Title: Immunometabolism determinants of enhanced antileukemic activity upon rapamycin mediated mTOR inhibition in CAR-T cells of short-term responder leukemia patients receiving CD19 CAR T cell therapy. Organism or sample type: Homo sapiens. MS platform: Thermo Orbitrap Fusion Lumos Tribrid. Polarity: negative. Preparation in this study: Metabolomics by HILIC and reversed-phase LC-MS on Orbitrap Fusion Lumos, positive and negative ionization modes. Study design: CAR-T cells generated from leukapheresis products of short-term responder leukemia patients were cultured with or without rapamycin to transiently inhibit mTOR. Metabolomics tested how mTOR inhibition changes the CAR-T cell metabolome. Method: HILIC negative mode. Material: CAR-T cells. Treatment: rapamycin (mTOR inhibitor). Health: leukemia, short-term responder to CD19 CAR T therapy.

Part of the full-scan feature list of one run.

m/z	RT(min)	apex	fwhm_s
118.970	0.06	4.5e5	2
121.944	0.06	3.9e5	3
151.071	0.06	3.7e5	7
153.869	0.06	3.2e5	1
305.082	0.06	3.2e5	1
135.895	0.06	3.0e5	1
341.966	0.06	2.8e5	2
213.056	0.06	2.6e5	2
154.928	0.06	2.5e5	5
389.291	0.06	2.2e5	2
170.833	0.06	1.9e5	1
155.866	0.06	1.9e5	1
194.989	0.06	1.6e5	3
341.223	0.06	1.5e5	3
168.836	0.06	1.4e5	1
319.095	0.06	1.4e5	2
327.987	0.06	1.3e5	3
213.880	0.06	1.2e5	14
411.007	0.06	1.2e5	1
128.035	0.06	1.1e5	4
132.900	0.06	1.1e5	3
210.931	0.06	9.3e4	12
289.087	0.06	9.3e4	3
124.007	0.06	9.1e4	2
137.892	0.06	8.4e4	6
215.051	0.06	8.3e4	5
169.012	0.06	8.2e4	3
116.035	0.06	7.3e4	7
501.134	0.06	7.2e4	3
126.020	0.06	6.8e4	9
130.952	0.06	6.8e4	2
156.925	0.06	5.4e4	6
88.049	0.06	5.3e4	2
177.903	0.06	5.3e4	16
86.025	0.06	5.1e4	22
153.031	0.06	4.8e4	6
121.044	0.07	6.5e5	13
227.202	0.07	5.7e5	4
115.004	0.07	5.0e5	26
156.991	0.07	4.2e5	4
305.023	0.07	3.8e5	3
369.997	0.07	2.8e5	6
115.077	0.07	2.7e5	6
174.887	0.07	1.8e5	10
157.123	0.07	1.7e5	5
241.217	0.07	1.5e5	6
240.970	0.07	1.4e5	19
447.271	0.07	1.3e5	3
432.954	0.07	1.2e5	62
419.239	0.07	1.2e5	3
313.192	0.07	1.1e5	2
208.935	0.07	1.1e5	3
387.026	0.07	1.0e5	2
197.963	0.07	9.5e4	3
199.170	0.07	9.2e4	8
173.053	0.07	8.4e4	3
260.976	0.07	8.4e4	6
368.242	0.07	8.0e4	2
165.075	0.07	7.8e4	4
283.250	0.07	7.4e4	7
322.069	0.07	7.3e4	2
170.007	0.07	6.8e4	10
77.055	0.07	6.7e4	12
171.139	0.07	6.6e4	11
71.014	0.07	6.2e4	12
297.280	0.07	6.1e4	57
309.205	0.07	5.9e4	3
185.155	0.07	5.2e4	7
351.252	0.07	5.0e4	4
96.009	0.07	5.0e4	60
206.022	0.07	4.4e4	5
282.252	0.07	4.4e4	6
312.299	0.07	4.3e4	17
143.991	0.07	5.8e5	8
201.906	0.07	4.6e5	10
257.947	0.07	3.5e5	22
72.993	0.07	3.4e5	68
269.249	0.07	3.4e5	8
194.906	0.07	3.3e5	14
178.973	0.07	2.7e5	13
379.252	0.07	2.4e5	5
285.271	0.07	2.2e5	8
243.917	0.07	1.7e5	8
174.947	0.07	1.7e5	13
351.221	0.07	1.6e5	4
143.108	0.07	1.3e5	8
129.092	0.07	1.3e5	4
198.932	0.07	1.0e5	8
283.283	0.07	9.7e4	6
157.012	0.07	8.7e4	6
146.025	0.07	8.4e4	10
283.246	0.07	7.0e4	23
157.971	0.07	6.9e4	7
212.911	0.07	6.2e4	23
378.154	0.07	6.2e4	53
283.279	0.07	6.1e4	9
195.906	0.07	4.6e4	9
243.968	0.07	4.5e4	8
181.947	0.08	1.4e5	13
299.006	0.08	1.2e5	11
256.846	0.08	9.7e4	10
299.958	0.08	9.2e4	22
242.966	0.08	7.9e4	15
260.997	0.08	5.7e4	59
316.979	0.08	5.2e4	12
253.217	0.08	4.9e4	17
161.914	0.09	2.8e5	54
232.975	0.09	2.8e5	17
201.026	0.09	2.0e5	16
372.972	0.09	1.4e5	54
268.942	0.09	1.0e5	18
124.122	0.09	8.2e4	19
303.952	0.09	8.0e4	15
146.046	0.09	6.8e4	12
116.010	0.09	6.0e4	10
158.933	0.09	5.6e4	3
94.972	0.09	5.5e4	26
158.931	0.09	4.5e4	4
216.854	0.10	2.1e5	54
88.004	0.10	1.4e5	33
244.965	0.10	5.1e4	10
278.987	0.10	5.0e4	56
236.971	0.11	2.4e5	19
234.976	0.12	6.1e5	19
96.960	0.12	2.4e5	22
116.933	0.12	1.8e5	19
231.979	0.12	1.6e5	16
141.022	0.12	6.7e4	12
235.974	0.12	6.2e4	11
114.920	0.12	6.2e4	6
144.045	0.12	4.7e4	56
236.992	0.12	4.3e4	9
116.933	0.13	2.2e5	11
92.975	0.13	1.4e5	14
196.895	0.13	1.2e5	17
217.854	0.13	6.0e4	19
117.933	0.13	5.4e4	33
97.931	0.13	4.6e4	16
75.009	0.14	6.1e5	57
219.978	0.14	5.8e4	12
160.936	0.15	2.5e5	54
158.942	0.15	5.9e4	3
113.994	0.17	1.8e5	20
158.946	0.17	7.9e4	13
131.035	0.17	7.5e4	15
100.004	0.18	5.4e4	59
99.009	0.19	1.1e5	52
114.920	0.19	6.2e4	9
109.041	0.19	4.6e4	58
243.931	0.20	2.3e5	19
305.082	0.20	7.6e4	5
198.983	0.20	5.5e4	17
245.944	0.21	1.1e5	14
112.992	0.22	9.2e4	5
88.988	0.22	8.4e4	57
265.929	0.23	8.3e4	18
120.057	0.23	6.8e4	57
192.959	0.23	5.3e4	17
111.009	0.24	8.2e4	60
116.936	0.24	4.8e4	14
134.895	0.25	6.3e5	14
112.923	0.25	2.2e5	89
244.433	0.25	5.4e4	13
215.960	0.26	5.0e4	18
74.033	0.26	4.7e4	27
160.908	0.27	1.0e5	87
158.947	0.27	6.7e4	13
314.928	0.28	8.3e4	51
114.921	0.29	6.8e4	7
213.056	0.30	6.8e4	6
112.004	0.32	8.3e4	59
346.260	0.32	5.3e4	57
121.029	0.35	5.5e5	58
112.990	0.38	1.4e5	15
89.021	0.38	9.3e4	60
114.921	0.38	6.3e4	7
113.994	0.39	1.9e5	6
88.015	0.39	7.8e4	61
116.935	0.40	5.1e4	15
232.925	0.41	2.7e5	56
156.998	0.41	8.2e4	58
264.951	0.42	5.2e4	49
292.891	0.43	5.2e4	54
139.015	0.45	7.1e4	62
95.025	0.46	1.0e5	62
114.920	0.46	5.8e4	12
237.150	0.46	4.6e4	9
115.040	0.47	4.0e5	43
179.071	0.47	7.3e4	61
116.925	0.48	9.4e4	5
329.153	0.48	7.5e4	45
375.179	0.49	1.6e5	55
351.135	0.50	8.5e4	54
485.000	0.50	6.0e4	52
278.185	0.50	4.8e4	45
161.936	0.50	4.6e4	54
298.247	0.53	5.0e4	57
114.020	0.54	1.5e5	70
90.028	0.55	4.5e4	45
102.010	0.56	6.0e5	30
116.933	0.56	1.4e5	24
158.946	0.56	8.5e4	10
116.924	0.59	1.1e5	3
158.931	0.59	7.7e4	5
236.096	0.59	6.7e4	34
112.981	0.59	9.7e4	5
127.077	0.59	4.3e4	56
124.002	0.61	4.5e4	26
116.924	0.62	1.1e5	5
221.031	0.62	7.2e4	53
94.995	0.62	5.0e4	54
222.077	0.62	4.7e4	49
122.025	0.63	6.7e4	59
290.969	0.65	3.5e5	60
113.994	0.65	1.8e5	5
287.979	0.66	2.7e5	35
116.933	0.66	1.4e5	18
136.991	0.66	1.1e5	61
238.913	0.66	6.7e4	54
234.921	0.66	5.1e4	53
158.946	0.67	9.3e4	20
288.010	0.67	9.3e4	12
204.973	0.67	4.6e4	29
182.996	0.67	4.5e4	6
256.961	0.68	1.7e5	51
158.946	0.69	8.2e4	11
241.181	0.69	4.9e4	58
246.984	0.69	4.5e4	20
116.933	0.70	1.4e5	9
264.940	0.70	7.4e4	59
114.921	0.70	6.3e4	14
201.077	0.70	5.5e4	60
221.800	0.70	4.7e4	5
156.001	0.72	1.3e5	62
173.004	0.72	9.0e4	47
242.104	0.73	4.4e4	49
263.940	0.75	4.5e5	61
288.976	0.75	6.3e4	50
292.946	0.75	6.0e4	50
410.162	0.75	4.5e4	43
287.979	0.76	2.6e5	5
120.017	0.77	7.2e4	60
296.982	0.77	7.1e4	54
114.920	0.77	5.7e4	6
271.191	0.77	4.4e4	38
105.960	0.79	1.5e5	3
112.990	0.79	1.3e5	19
197.093	0.79	4.4e4	52
113.994	0.80	1.7e5	14
315.011	0.80	4.4e4	7
145.087	0.82	4.6e4	54
239.067	0.84	1.0e5	7
489.278	0.84	8.7e4	4
285.117	0.84	8.0e4	4
114.921	0.84	6.6e4	6
139.897	0.85	2.4e5	63
441.203	0.85	1.5e5	3
103.013	0.85	8.1e4	6
98.949	0.85	6.8e4	28
461.210	0.85	6.3e4	3
120.020	0.85	5.6e4	58
124.002	0.85	5.6e4	9
121.014	0.85	4.7e4	56
126.905	0.85	4.6e4	54
283.068	0.86	4.4e5	4
122.976	0.86	6.1e4	60
97.041	0.86	4.3e4	39
116.934	0.87	1.4e5	11
283.119	0.87	6.4e4	4
287.979	0.88	2.6e5	4
311.223	0.88	4.3e4	39
307.155	0.88	1.1e5	5
258.864	0.88	8.1e4	27
188.986	0.88	8.0e4	3
230.997	0.88	5.0e4	5
405.268	0.88	4.6e4	51
285.888	0.89	2.2e5	55
160.911	0.89	8.9e4	58
305.216	0.89	6.3e4	52
377.273	0.89	6.1e4	2
298.130	0.90	3.6e5	3
356.172	0.90	1.1e5	55
158.947	0.90	9.9e4	18
328.168	0.90	6.4e4	47
173.118	0.90	5.7e4	55
341.179	0.90	5.1e4	24
223.020	0.90	4.5e4	3
421.227	0.91	3.3e5	4
335.226	0.91	6.6e4	3
116.936	0.91	5.1e4	8
169.051	0.91	4.7e4	6
201.024	0.91	4.5e4	7
321.211	0.92	2.9e5	3
307.195	0.92	2.6e5	4
349.242	0.92	1.3e5	4
127.040	0.92	8.6e4	63
165.056	0.92	5.4e4	59
337.206	0.93	3.0e5	3
135.971	0.93	1.4e5	17
351.221	0.93	1.3e5	5
116.925	0.93	9.7e4	3
115.026	0.93	6.5e4	56
353.049	0.93	5.3e4	3
172.098	0.93	4.7e4	47
172.991	0.94	2.8e5	3
323.190	0.94	2.1e5	3
116.924	0.94	9.2e4	11
158.933	0.94	7.5e4	4
130.944	0.94	5.6e4	48
168.989	0.95	1.2e5	4
206.155	0.95	9.7e4	61
261.150	0.95	6.6e4	2
257.103	0.95	4.3e4	51
381.232	0.96	1.4e5	3
463.289	0.96	1.1e5	2
112.981	0.96	8.0e4	5
423.279	0.96	7.0e4	2
142.944	0.96	4.6e4	37
160.937	0.97	2.5e5	39
367.216	0.97	1.2e5	3
183.004	0.97	6.4e4	59
353.200	0.98	2.4e5	3
703.552	0.98	1.1e5	3
180.042	0.98	6.1e4	59
114.921	0.98	6.1e4	9
669.297	0.99	1.4e5	3
785.024	0.99	7.8e4	3
98.976	0.99	7.3e4	7
185.962	0.99	6.5e4	52
114.990	0.99	6.5e4	58
126.056	0.99	5.5e4	52
341.270	0.99	4.7e4	57
341.966	1.00	2.9e5	7
150.009	1.00	2.3e5	6
215.015	1.00	9.9e4	41
71.999	1.00	8.5e4	82
255.160	1.00	8.4e4	6
226.145	1.00	7.4e4	9
222.077	1.00	6.3e4	4
213.113	1.00	6.2e4	9
152.035	1.00	6.0e4	60
162.982	1.00	5.6e4	14
246.984	1.00	5.2e4	5
225.150	1.00	4.9e4	6
135.051	1.00	4.7e4	33
150.002	1.00	4.5e4	57
217.012	1.00	4.3e4	7
77.369	1.01	3.5e5	3
167.020	1.01	2.5e5	9
287.976	1.01	2.5e5	380
681.297	1.01	2.1e5	5
180.957	1.01	1.6e5	46
203.973	1.01	1.2e5	42
239.024	1.01	1.2e5	4
209.085	1.01	1.1e5	3
288.019	1.01	1.0e5	46
397.225	1.01	1.0e5	4
239.045	1.01	1.0e5	3
409.311	1.01	9.1e4	2
445.085	1.01	8.3e4	5
94.001	1.01	7.7e4	5
173.828	1.01	7.1e4	3
305.987	1.01	7.0e4	39
243.053	1.01	6.2e4	3
116.010	1.01	6.0e4	46
462.135	1.01	5.2e4	6
144.067	1.01	5.0e4	49
208.984	1.01	4.8e4	20
217.108	1.01	4.4e4	45
250.145	1.02	5.5e5	3
227.973	1.02	2.4e5	386
465.289	1.02	1.5e5	3
281.070	1.02	1.1e5	3
459.327	1.02	9.3e4	3
327.058	1.02	7.7e4	4
244.976	1.02	4.6e4	59
429.108	1.03	4.6e5	3
271.963	1.03	1.3e5	22
290.997	1.03	1.3e5	32
226.007	1.03	1.1e5	5
387.097	1.03	1.0e5	3
102.020	1.03	1.0e5	34
309.101	1.03	9.7e4	3
227.005	1.03	9.2e4	5
209.031	1.03	6.2e4	5
283.192	1.03	5.1e4	57
637.174	1.04	3.3e5	4
443.248	1.04	3.3e5	3
287.979	1.04	2.9e5	6
288.013	1.04	2.4e5	60
225.062	1.04	2.1e5	8
396.218	1.04	2.0e5	4
353.216	1.04	1.7e5	5
291.160	1.04	1.4e5	3
270.026	1.04	1.3e5	8
288.024	1.04	7.3e4	8
202.958	1.04	6.3e4	15
75.962	1.05	3.7e5	8
265.075	1.05	2.6e5	6
357.014	1.05	2.2e5	9
